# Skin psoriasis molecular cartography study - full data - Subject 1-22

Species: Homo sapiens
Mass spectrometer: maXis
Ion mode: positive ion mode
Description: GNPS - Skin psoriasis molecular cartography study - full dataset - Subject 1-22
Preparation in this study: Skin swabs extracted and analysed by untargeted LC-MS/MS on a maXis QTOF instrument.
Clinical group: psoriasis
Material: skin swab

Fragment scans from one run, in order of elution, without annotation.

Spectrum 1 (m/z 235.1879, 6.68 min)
118.0824   0.75
125.0318   1.00

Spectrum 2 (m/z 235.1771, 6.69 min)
86.0979   0.24
125.0703   0.10
205.0110   0.11
213.0061   0.07
217.0733   0.04
235.1788   1.00

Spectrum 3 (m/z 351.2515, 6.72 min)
115.0501   0.03
151.0988   0.13
189.1632   0.12
193.1988   0.10
195.0955   0.11
213.0445   0.09
233.0303   0.13
247.0724   0.12
262.2744   0.04
263.2285   0.08
311.1423   0.12
351.2546   1.00

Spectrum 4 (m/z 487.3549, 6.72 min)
172.0686   0.14
174.1041   0.24
189.1140   0.15
193.1237   0.19
241.1734   0.12
246.9176   0.17
255.1185   0.16
303.0559   0.20
305.1262   0.17
318.2112   0.15
327.3092   0.18
340.2581   0.16
369.8667   0.16
417.3136   0.12
452.2260   0.13
467.3867   0.25
485.1903   0.14
487.3588   1.00

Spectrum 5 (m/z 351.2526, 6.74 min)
125.1277   0.15
133.9629   0.07
221.2253   0.15
230.1455   0.19
275.0782   0.16
305.8745   0.12
310.1700   0.16
331.2988   0.23
339.2201   0.15
351.2546   1.00

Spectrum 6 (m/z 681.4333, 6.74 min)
191.0783   0.08
207.1745   0.10
223.1139   0.11
227.1263   0.08
351.2512   0.13
352.2555   0.17
383.1792   0.15
391.2383   0.14
395.3377   0.12
461.2438   0.10
475.3152   0.08
493.3200   0.11
526.2440   0.09
535.1522   0.08
621.4249   0.08
638.0336   0.09
679.4318   0.23
681.4313   1.00

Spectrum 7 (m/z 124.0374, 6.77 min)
123.0877   0.06
124.0381   0.16
124.0870   1.00

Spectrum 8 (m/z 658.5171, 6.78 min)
125.0945   0.38
130.0601   0.38
133.0877   1.00
151.0701   0.32
184.0730   0.50
194.1248   0.35
199.1120   0.57
225.1665   0.29
269.1836   0.42
301.1537   0.37
301.2137   0.29
326.2057   0.43
339.2333   0.32
435.2858   0.30
451.3173   0.29
455.3170   0.37
599.3909   0.52
655.4262   0.29

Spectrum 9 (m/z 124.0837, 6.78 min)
123.0897   0.08
124.0393   0.14
124.0871   1.00
124.1850   0.03

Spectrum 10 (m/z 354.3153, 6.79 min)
96.0921   0.19
107.0494   0.17
111.1149   0.13
117.0727   0.26
131.0864   0.39
147.0868   0.13
161.1317   0.14
218.1044   0.11
229.2014   0.22
245.0642   0.15
261.0089   0.17
264.2366   0.13
313.2903   0.29
314.2954   0.17
329.2946   0.18
331.3053   1.00
332.3047   0.14
335.3007   0.11

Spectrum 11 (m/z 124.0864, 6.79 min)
123.0796   0.03
124.0361   0.12
124.0862   1.00

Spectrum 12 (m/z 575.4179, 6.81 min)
167.1332   0.10
195.1394   0.12
205.0681   0.09
233.1212   0.10
255.2247   0.11
274.1126   0.12
287.1808   0.13
291.2155   0.12
350.2664   0.11
392.1741   0.09
395.3664   0.21
413.3812   0.22
414.3719   0.11
509.2362   0.10
517.2944   0.09
554.4483   0.11
572.3795   0.11
575.4136   1.00

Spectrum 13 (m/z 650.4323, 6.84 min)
117.0888   0.05
118.0849   0.05
144.0784   0.05
174.1337   0.04
184.0734   1.00
185.0773   0.04
191.1078   0.06
195.0924   0.05
217.1628   0.05
233.0015   0.04
301.1895   0.05
323.1761   0.04
371.2344   0.05
381.3602   0.04
597.4034   0.05
613.4077   0.04
647.3317   0.10
650.4395   0.36

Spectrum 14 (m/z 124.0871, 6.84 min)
101.8924   0.07
124.0866   1.00

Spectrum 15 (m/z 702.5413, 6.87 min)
177.1121   0.22
184.0788   0.14
225.1284   0.17
227.1182   0.29
262.0188   0.15
272.2662   0.15
281.2433   0.15
328.1407   0.15
378.2270   0.21
390.0337   0.19
409.2573   0.14
423.2059   0.17
448.3281   0.15
557.0929   0.14
649.4899   0.15
669.4565   0.17
685.5062   0.12
702.5379   1.00

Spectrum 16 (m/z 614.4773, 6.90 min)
87.0460   0.10
119.0456   0.10
126.0865   0.09
133.0854   0.26
155.1389   0.10
181.0992   0.11
183.2078   0.09
276.1736   0.08
281.2108   0.08
283.1778   0.08
323.2375   0.12
355.0553   0.08
399.1593   0.09
403.3114   0.10
423.3344   0.12
436.3310   0.08
597.4480   0.27
614.4794   1.00

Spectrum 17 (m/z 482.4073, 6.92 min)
89.0592   0.19
99.1141   0.09
169.0915   0.09
227.2360   0.08
241.1919   0.13
254.2458   0.09
266.0628   0.10
271.2607   0.23
281.1863   0.10
283.1728   0.43
309.3407   0.08
324.1935   0.08
403.1972   0.12
413.2796   0.08
465.3756   1.00
466.3814   0.49
467.3867   0.12
482.4001   0.74

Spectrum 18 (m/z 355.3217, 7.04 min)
77.0055   0.07
79.0168   0.06
95.0840   0.09
99.0624   0.11
125.1327   0.10
131.0878   0.06
135.0806   0.07
139.1490   0.05
205.0260   0.05
271.1135   0.05
313.2870   0.05
314.3052   0.05
327.1292   0.05
331.3002   1.00
332.3031   0.20
349.3123   0.14
353.2851   0.12
355.3223   0.32

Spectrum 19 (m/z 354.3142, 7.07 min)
99.0651   0.16
117.1019   0.09
131.0890   0.06
144.0936   0.06
150.0687   0.07
153.1062   0.06
209.1510   0.05
229.1970   0.09
247.2012   0.05
265.2655   0.06
267.1209   0.09
313.2907   0.30
315.2990   0.06
331.3040   0.93
332.3008   0.18
333.2974   0.06
351.3185   0.06
354.3165   1.00

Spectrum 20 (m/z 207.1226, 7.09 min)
146.0807   0.12
149.0896   0.13
165.1138   0.14
166.0998   0.26
192.1167   0.11
207.1213   1.00

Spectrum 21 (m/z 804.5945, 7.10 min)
89.0603   0.12
91.0557   0.09
117.0888   0.09
133.0860   0.22
177.1096   0.15
184.0707   0.19
201.1217   0.08
285.2867   0.12
309.1880   0.09
311.2783   0.10
353.2094   0.11
387.2440   0.09
472.2733   0.09
765.0578   0.16
787.5768   0.09
789.5799   0.09
801.4758   0.13
804.5975   1.00

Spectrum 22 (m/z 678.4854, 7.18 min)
81.0665   0.06
87.0417   0.10
186.0673   0.07
191.1012   0.06
215.1104   0.05
264.1835   0.05
272.1714   0.09
300.3200   0.05
303.1629   0.08
395.3267   0.05
409.3133   0.07
417.3093   0.06
592.4326   0.05
631.3957   0.09
638.4387   0.05
660.4238   0.05
675.3955   0.05
678.4812   1.00

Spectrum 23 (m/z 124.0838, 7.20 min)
107.0621   0.06
124.0861   1.00

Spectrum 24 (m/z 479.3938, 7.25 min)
117.0902   0.17
133.0835   0.54
134.0887   0.30
169.0317   0.22
177.1175   0.19
178.1133   0.17
185.1323   0.19
273.1601   0.18
283.1692   0.49
284.1868   0.16
285.2807   0.31
291.1924   0.23
365.1741   0.22
435.3731   0.16
436.3718   0.21
477.3271   0.24
477.3506   0.17
479.3886   1.00

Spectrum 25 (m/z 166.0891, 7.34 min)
124.0846   1.00
125.0779   0.47
151.0113   0.68

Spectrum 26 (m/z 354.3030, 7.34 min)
105.0706   0.07
111.0612   0.07
117.0748   0.07
131.0886   0.09
132.0851   0.08
145.1060   0.07
147.0873   0.09
149.1001   0.06
155.1125   0.06
165.0927   0.06
190.1611   0.08
207.1749   0.06
212.2006   0.09
313.2896   0.29
314.2930   0.08
331.3022   1.00
332.3057   0.41
349.3147   0.07

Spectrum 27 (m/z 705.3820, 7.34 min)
95.0863   0.14
157.0886   0.13
184.0714   0.29
237.0647   0.12
259.0012   0.10
276.1563   0.10
306.1664   0.10
350.1903   0.12
351.2536   0.10
415.2552   0.13
443.3595   0.12
450.3396   0.11
458.3222   0.10
585.4454   0.24
625.4363   0.11
702.4727   0.15
703.4404   0.12
705.3898   1.00

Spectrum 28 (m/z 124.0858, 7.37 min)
123.0895   0.10
124.0368   0.21
124.0867   1.00
124.2691   0.03
124.5132   0.02

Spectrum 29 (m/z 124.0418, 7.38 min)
123.0859   0.05
124.0362   0.11
124.0854   1.00

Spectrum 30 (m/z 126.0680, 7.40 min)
83.0648   0.12
110.0466   0.15
126.0673   1.00

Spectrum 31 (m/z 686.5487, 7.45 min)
117.0933   0.12
133.0883   0.18
157.0997   0.12
199.0897   0.10
205.1354   0.11
211.0874   0.13
223.1239   0.11
269.2828   0.09
313.3080   0.10
343.2508   0.12
377.2002   0.09
433.3136   0.09
491.3379   0.10
495.3292   0.11
508.3554   0.10
669.5035   0.12
670.5121   0.17
686.5448   1.00

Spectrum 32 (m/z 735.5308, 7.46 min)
103.0552   0.13
117.0908   0.09
127.0757   0.14
178.0585   0.09
184.0744   0.19
185.0742   0.09
233.1736   0.12
283.2572   0.10
311.2946   0.09
376.2375   0.08
391.2445   0.11
393.2285   0.10
405.2381   0.09
438.2035   0.10
484.3553   0.09
620.0250   0.10
731.5702   0.25
735.5222   1.00

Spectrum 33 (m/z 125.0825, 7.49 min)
97.0638   0.47
120.9786   0.34
125.0809   1.00

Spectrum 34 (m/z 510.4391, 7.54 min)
89.0577   0.07
119.0829   0.07
133.0791   0.06
155.1770   0.08
169.0299   0.05
177.1122   0.19
197.0789   0.06
211.2348   0.08
239.1445   0.07
239.2312   0.06
283.1732   0.18
299.2913   0.06
332.2992   0.05
343.1221   0.06
493.4120   1.00
494.4141   0.38
495.4081   0.16
510.4359   0.53

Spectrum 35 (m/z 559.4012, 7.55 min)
89.0620   0.30
101.0975   0.34
133.0842   0.39
175.0994   0.42
177.1117   1.00
221.1347   0.40
289.1567   0.28
301.2325   0.36
313.3124   0.32
316.3054   0.28
325.2014   0.29
327.1970   0.28
333.1876   0.35
358.3345   0.31
373.1039   0.28
474.3121   0.34
550.4330   0.31
557.4152   0.36

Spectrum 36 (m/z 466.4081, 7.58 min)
89.0567   0.12
107.0944   0.05
121.0950   0.07
133.0853   0.06
141.1670   0.07
155.1751   0.06
177.1202   0.16
211.0912   0.06
239.1458   0.23
253.0314   0.05
266.0475   0.07
317.3223   0.07
398.2246   0.05
449.3809   1.00
450.3825   0.24
451.3065   0.06
451.3981   0.11
451.4419   0.06

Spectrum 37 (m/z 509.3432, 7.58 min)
97.0983   0.10
153.1097   0.13
177.1131   0.12
207.1031   0.10
239.1548   0.12
239.1717   0.10
251.1825   0.10
314.3128   0.08
319.2267   0.11
323.2576   0.12
365.2258   0.09
375.3478   0.07
384.1920   0.08
421.2086   0.07
492.3174   0.07
493.4089   0.58
507.3329   0.25
509.3442   1.00

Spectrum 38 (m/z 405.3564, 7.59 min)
89.0638   0.17
111.1135   0.34
133.0853   0.15
177.1163   0.18
194.9801   0.08
195.1242   0.67
203.0665   0.15
215.1811   0.14
299.2863   0.11
306.0703   0.08
317.7855   0.17
325.0726   0.15
361.3376   0.16
363.3336   0.09
375.1270   0.11
387.3318   0.11
403.2797   0.14
405.3534   1.00

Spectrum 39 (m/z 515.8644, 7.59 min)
89.0651   0.16
97.1031   0.22
117.0880   0.21
133.0876   0.89
166.0860   0.17
177.1100   1.00
195.1186   0.20
199.1289   0.21
289.1601   0.23
313.3125   0.21
377.2056   0.16
378.2121   0.18
383.2883   0.16
395.2225   0.17
419.2251   0.18
421.2325   0.28
479.2431   0.18
507.3433   0.25

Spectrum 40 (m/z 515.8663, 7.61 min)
81.0721   0.26
89.0596   0.43
97.0983   0.45
117.0879   0.21
133.0844   0.90
177.1143   1.00
178.1241   0.42
188.0993   0.25
277.1746   0.22
283.1638   0.22
313.3151   0.40
325.2675   0.25
333.1969   0.30
375.3438   0.26
377.2052   0.21
395.2340   0.28
421.2374   0.39
507.3480   0.71

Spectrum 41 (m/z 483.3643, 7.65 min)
87.0442   0.36
99.1039   0.33
123.1111   0.31
125.0960   0.32
133.0851   0.53
177.0851   0.28
209.1105   0.41
227.1241   0.18
270.8092   0.22
325.1345   0.28
331.1729   0.32
351.2168   0.27
423.3595   0.24
425.3349   0.33
426.3046   0.30
427.3161   0.28
452.8061   0.28
481.3621   1.00

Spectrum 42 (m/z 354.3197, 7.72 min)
93.0369   0.02
93.0717   0.03
95.0152   0.03
99.0597   0.04
117.0737   0.04
127.1531   0.04
131.0884   0.03
132.0884   0.03
147.0848   0.07
225.2112   0.03
313.2906   0.20
314.3068   0.05
331.3033   1.00
332.3048   0.18
333.3222   0.02
338.2072   0.02
349.3177   0.07
354.3178   0.79

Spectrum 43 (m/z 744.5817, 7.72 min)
90.0632   0.08
93.0712   0.11
133.0835   0.12
175.1331   0.15
177.1112   0.12
184.0765   0.12
223.0926   0.07
227.1363   0.12
285.2195   0.10
313.3174   0.08
329.1543   0.08
371.2271   0.08
503.3036   0.08
552.4530   0.10
621.4182   0.08
683.5172   0.09
728.5612   0.10
744.5809   1.00

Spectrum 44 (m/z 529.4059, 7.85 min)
97.0652   0.08
109.1017   0.05
125.1338   0.04
151.0042   0.04
175.1401   0.06
182.2012   0.06
209.1120   0.05
217.1918   0.05
250.1857   0.07
269.1864   0.04
316.9615   0.05
328.8656   0.04
357.2625   0.04
381.2491   0.06
491.3719   0.05
511.4023   0.04
527.3871   0.05
529.4015   1.00

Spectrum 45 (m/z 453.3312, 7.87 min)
109.0992   0.03
135.0397   0.04
172.0482   0.06
197.1118   0.01
207.1325   0.07
223.1373   0.05
252.1117   0.06
289.0946   0.08
393.3536   0.04
413.2534   0.04
415.3588   0.05
420.2917   0.04
451.2576   0.02
453.3337   1.00

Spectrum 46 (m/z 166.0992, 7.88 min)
124.0844   0.18
143.9953   0.13
148.0868   0.08
166.0964   1.00

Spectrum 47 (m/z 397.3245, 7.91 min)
203.0537   0.08
219.2048   0.07
267.1620   0.09
296.3045   0.09
319.2981   0.06
329.1740   0.08
352.3526   0.05
377.2947   0.06
397.3242   1.00

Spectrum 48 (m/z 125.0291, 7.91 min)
124.0372   0.18
124.0872   1.00
125.0325   0.05
125.0698   0.21
125.0819   0.20

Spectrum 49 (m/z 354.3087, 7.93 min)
95.0186   0.08
96.0129   0.03
99.0611   0.11
100.0643   0.04
111.0630   0.04
111.1218   0.06
117.0710   0.05
131.0933   0.07
230.1488   0.04
281.2243   0.04
313.2932   0.26
314.2924   0.07
315.2915   0.03
331.3023   1.00
332.3047   0.33
333.3029   0.08
349.3055   0.04
350.3140   0.07

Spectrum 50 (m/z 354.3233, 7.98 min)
77.0036   0.06
97.0963   0.07
113.0786   0.14
117.0752   0.08
119.0530   0.09
131.0860   0.11
145.1068   0.07
147.0851   0.17
245.1954   0.06
290.9939   0.06
313.2924   0.28
327.1871   0.09
331.3011   0.78
332.3098   0.52
333.3089   0.13
350.3120   0.07
352.3404   0.07
354.3180   1.00

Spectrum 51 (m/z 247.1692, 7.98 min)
124.0865   1.00
165.1140   0.19
206.1422   0.15
247.1661   0.73

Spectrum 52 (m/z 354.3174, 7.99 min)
77.0049   0.04
95.0180   0.09
111.1223   0.02
121.0675   0.03
131.0900   0.05
133.0683   0.02
145.1037   0.02
182.8866   0.02
219.1878   0.02
261.2265   0.03
313.2902   0.09
314.2983   0.04
331.3014   1.00
332.3042   0.26
333.3109   0.03
349.3106   0.08
350.3173   0.05
354.3169   0.90

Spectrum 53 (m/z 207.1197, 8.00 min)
80.9499   0.15
148.0870   0.23
149.0895   0.22
165.1141   1.00
166.0993   0.19

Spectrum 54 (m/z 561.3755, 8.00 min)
139.0367   0.14
235.1407   0.16
250.1119   0.10
256.1312   0.08
263.1766   0.14
287.1588   0.10
305.1421   0.09
313.2672   0.09
338.3091   0.08
339.2866   0.11
368.3108   0.09
411.2020   0.10
430.3301   0.07
461.3193   0.08
465.3264   0.07
526.9271   0.08
559.4022   0.08
561.3741   1.00

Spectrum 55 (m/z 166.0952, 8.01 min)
120.0766   0.01
124.0880   0.21
151.0139   0.07
166.0968   1.00

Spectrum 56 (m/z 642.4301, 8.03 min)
89.0575   0.12
135.1027   0.12
171.0193   0.24
177.1114   0.35
221.1396   0.22
249.1911   0.12
283.1760   0.12
289.1561   0.11
309.1873   0.11
341.3339   0.16
391.3006   0.11
421.2487   0.21
453.3815   0.13
631.9365   0.15
639.3651   0.14
639.9487   0.24
640.4499   0.45
642.4213   1.00

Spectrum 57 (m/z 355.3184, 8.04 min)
89.0443   0.05
93.0403   0.07
95.0169   0.05
99.0617   0.09
100.0613   0.05
111.1143   0.07
115.0565   0.07
117.0729   0.05
131.0886   0.07
142.9366   0.06
147.0783   0.06
283.2489   0.06
295.2722   0.05
313.2884   0.26
331.3010   1.00
332.3036   0.25
333.3001   0.10
355.3185   0.32

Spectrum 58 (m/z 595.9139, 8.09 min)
87.0432   0.19
118.0922   0.20
133.0836   0.69
151.1017   0.23
177.1130   1.00
181.0854   0.26
183.2097   0.20
221.1411   0.33
288.1514   0.24
333.1896   0.25
341.3429   0.37
421.2406   0.20
449.3234   0.48
450.3174   0.24
579.4543   0.28
585.4399   0.23
587.9175   0.29
593.4149   0.29

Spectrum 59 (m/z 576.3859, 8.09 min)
89.0599   0.17
122.0653   0.04
133.0832   0.15
144.0746   0.06
177.1148   0.17
188.0987   0.06
217.1321   0.04
221.1359   0.06
254.1400   0.06
333.1857   0.05
385.3651   0.05
525.2832   0.06
565.4006   0.15
565.8932   0.08
569.3191   0.06
573.8953   0.13
574.4109   0.25
576.3873   1.00

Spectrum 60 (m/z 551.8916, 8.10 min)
89.0588   0.63
133.0829   0.73
141.1606   0.40
170.1885   0.42
177.1122   1.00
219.1135   0.45
221.1372   0.40
247.1640   0.37
283.1697   0.42
377.2043   0.45
421.2376   0.46
525.2797   0.76
541.4079   0.73
541.8977   0.41
543.3937   0.43
549.3754   0.52
549.4258   0.49
550.3721   0.90

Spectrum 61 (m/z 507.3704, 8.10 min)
95.0521   0.15
109.0624   0.08
129.0544   0.14
163.1090   0.12
168.0343   0.09
169.0340   0.11
209.0810   0.09
218.1233   0.07
225.1105   0.09
239.2304   0.05
342.0328   0.05
449.3313   0.28
491.1408   0.08
505.1001   0.10
505.3617   0.15
507.3670   1.00

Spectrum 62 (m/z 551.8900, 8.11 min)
89.0608   0.39
133.0851   1.00
177.1132   0.87
178.1133   0.26
210.1223   0.22
221.1413   0.28
232.1256   0.20
265.1614   0.31
341.3368   0.54
377.2178   0.24
417.2425   0.35
540.9043   0.41
543.3879   0.55
543.8761   0.72
544.3798   0.23
549.3752   0.62
550.3896   0.37
551.8978   0.68

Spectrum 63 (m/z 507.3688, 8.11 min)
93.0679   0.11
95.0496   0.08
113.0529   0.11
161.1098   0.10
172.9944   0.08
196.1021   0.14
199.1295   0.05
217.1889   0.04
311.2966   0.07
361.8091   0.06
363.1009   0.06
377.2060   0.06
404.2974   0.06
447.3802   0.06
503.2942   0.05
504.3382   0.06
505.3457   0.11
507.3656   1.00

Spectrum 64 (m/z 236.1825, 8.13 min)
86.0946   1.00
88.0381   0.33
193.0717   0.28
217.1540   0.32

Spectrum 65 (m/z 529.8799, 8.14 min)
97.0988   0.20
100.1180   0.22
118.0922   0.18
125.1298   0.19
133.0826   0.18
134.0853   0.20
159.1190   0.27
177.1111   1.00
221.1372   0.41
245.1504   0.17
254.1504   0.25
261.1285   0.16
375.2052   0.22
377.2121   0.28
482.2662   0.37
515.3683   0.21
521.3589   0.29
529.8746   0.27

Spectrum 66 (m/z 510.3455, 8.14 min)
89.0586   0.41
97.0997   0.28
113.0548   0.26
118.0953   0.25
127.1436   0.33
134.0892   0.29
177.1162   0.41
199.1185   0.25
256.2546   0.27
265.1674   0.26
333.1792   0.22
341.3387   0.30
342.3455   0.38
382.7167   0.27
441.2651   0.26
469.3603   0.40
508.3725   0.29
510.3410   1.00

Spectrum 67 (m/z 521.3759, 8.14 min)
85.0983   0.10
101.0738   0.19
133.0866   0.17
134.0954   0.08
186.0892   0.15
211.0882   0.10
236.1001   0.10
262.1542   0.10
267.1591   0.08
311.2865   0.07
315.2719   0.15
395.7247   0.14
403.2971   0.08
455.3571   0.14
505.3723   0.09
519.2826   0.09
519.3641   0.31
521.3768   1.00

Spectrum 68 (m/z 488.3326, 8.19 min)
89.0572   0.14
195.1289   0.14
197.2220   0.16
211.1456   0.15
233.1098   1.00
235.0916   0.14
235.1347   0.20
254.1406   0.15
307.1813   0.22
342.3434   0.17
389.1028   0.16
421.2363   0.16
437.2190   0.18
471.2629   0.23
477.3335   0.12
481.2707   0.19
486.3136   0.19
488.3386   0.42

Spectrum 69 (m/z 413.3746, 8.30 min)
95.0878   0.18
101.0697   0.32
160.1175   0.18
168.0789   0.16
171.1138   0.21
199.1505   0.31
208.9062   0.19
239.1778   0.17
241.1903   0.45
255.2178   0.26
256.2151   0.24
257.1810   0.18
267.1646   0.16
269.0855   0.15
353.3134   0.23
395.3665   1.00
396.3975   0.18
396.4239   0.31

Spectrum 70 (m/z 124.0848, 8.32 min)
123.0946   0.02
124.0358   0.09
124.0648   0.02
124.0872   1.00

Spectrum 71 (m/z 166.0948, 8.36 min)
124.0864   1.00
125.0727   0.42
125.0832   0.46

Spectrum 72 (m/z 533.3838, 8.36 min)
115.0795   0.15
133.0853   0.07
161.1165   0.06
181.1001   0.09
233.1186   0.06
244.1309   0.08
275.1927   0.07
279.1564   0.09
339.0484   0.07
341.1007   0.10
341.8204   0.07
362.9351   0.09
364.2721   0.06
448.2896   0.06
454.3615   0.07
493.3604   0.07
531.3581   0.16
533.3829   1.00

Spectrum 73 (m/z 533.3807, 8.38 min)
153.0082   0.05
173.0717   0.04
177.1066   0.05
213.2086   0.08
230.1298   0.05
233.1133   0.06
247.1357   0.07
247.1680   0.06
253.1007   0.04
262.2586   0.05
265.1359   0.05
279.1920   0.05
321.2381   0.05
355.3417   0.05
411.1414   0.05
435.2735   0.04
530.3785   0.04
533.3824   1.00

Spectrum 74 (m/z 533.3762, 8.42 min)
109.1008   0.04
161.1146   0.04
165.1076   0.04
178.0993   0.03
232.0959   0.03
251.1223   0.04
254.2476   0.03
263.2348   0.04
371.3417   0.03
395.2093   0.04
405.2133   0.03
405.2810   0.03
489.8040   0.03
516.4970   0.03
527.4455   0.03
530.4727   0.03
531.3721   0.02
533.3804   1.00
